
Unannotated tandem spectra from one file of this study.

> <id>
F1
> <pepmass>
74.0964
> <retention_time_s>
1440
57.070 100, 74.096 43
